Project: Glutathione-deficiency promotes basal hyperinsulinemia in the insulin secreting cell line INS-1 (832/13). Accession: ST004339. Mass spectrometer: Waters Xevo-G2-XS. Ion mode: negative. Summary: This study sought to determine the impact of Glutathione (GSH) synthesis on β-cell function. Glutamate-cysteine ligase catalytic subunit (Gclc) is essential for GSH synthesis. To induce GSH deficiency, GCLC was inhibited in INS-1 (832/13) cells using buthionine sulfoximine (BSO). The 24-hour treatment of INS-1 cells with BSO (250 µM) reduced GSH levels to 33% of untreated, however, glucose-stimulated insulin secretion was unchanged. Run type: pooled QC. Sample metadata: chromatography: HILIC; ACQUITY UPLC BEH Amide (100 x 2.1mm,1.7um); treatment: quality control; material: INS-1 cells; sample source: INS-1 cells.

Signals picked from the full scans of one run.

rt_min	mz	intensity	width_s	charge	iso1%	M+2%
2.39	747.512	8.6e3	4	-	-	-
2.39	292.891	8.2e3	17	-	-	-
2.40	126.001	3.8e4	6	-	-	-
2.40	169.990	1.3e4	6	-	-	-
2.40	178.982	1.2e4	19	-	-	-
2.40	251.994	6.8e3	3	-	-	-
2.40	232.925	6.7e4	17	-	-	-
2.41	94.980	9.0e4	47	-	-	-
2.41	233.923	9.2e3	17	-	-	-
2.41	155.946	7.2e3	12	-	-	-
2.41	154.946	8.2e4	18	-	-	-
2.41	256.958	3.4e4	13	-	-	-
2.41	76.969	3.0e4	46	-	-	-
2.41	201.024	2.2e4	29	-	-	-
2.41	214.913	1.6e4	16	-	-	-
2.41	174.954	6.6e3	18	-	-	-
2.41	251.990	6.6e3	4	-	-	-
2.41	191.972	6.5e3	6	-	-	-
2.42	119.015	2.5e4	47	1	11	-
2.42	141.016	1.4e4	46	-	-	-
2.42	329.189	1.2e4	8	1	20	12
2.42	231.976	1.1e4	22	-	-	-
2.42	314.925	9.7e3	16	-	-	-
2.42	173.956	8.3e3	18	-	-	-
2.42	176.980	6.2e3	15	-	-	-
2.42	196.992	4.8e4	18	-	-	-
2.42	217.001	1.0e4	13	-	-	-
2.42	234.923	8.4e3	5	-	-	-
2.43	387.286	1.0e4	7	1	22	-
2.43	236.989	1.0e4	3	-	-	-
2.43	258.918	6.7e3	7	-	-	-
2.43	172.957	8.4e4	17	-	-	-
2.44	401.300	2.3e4	7	-	-	-
2.45	866.591	8.4e3	8	-	-	-
2.45	254.905	1.3e4	15	-	-	-
2.46	265.049	1.3e4	14	-	-	-
2.47	248.973	1.9e4	4	-	-	-
2.49	256.233	7.6e3	3	-	-	-
2.50	773.579	1.2e4	11	-	-	-
2.51	134.314	2.6e4	4	-	-	-
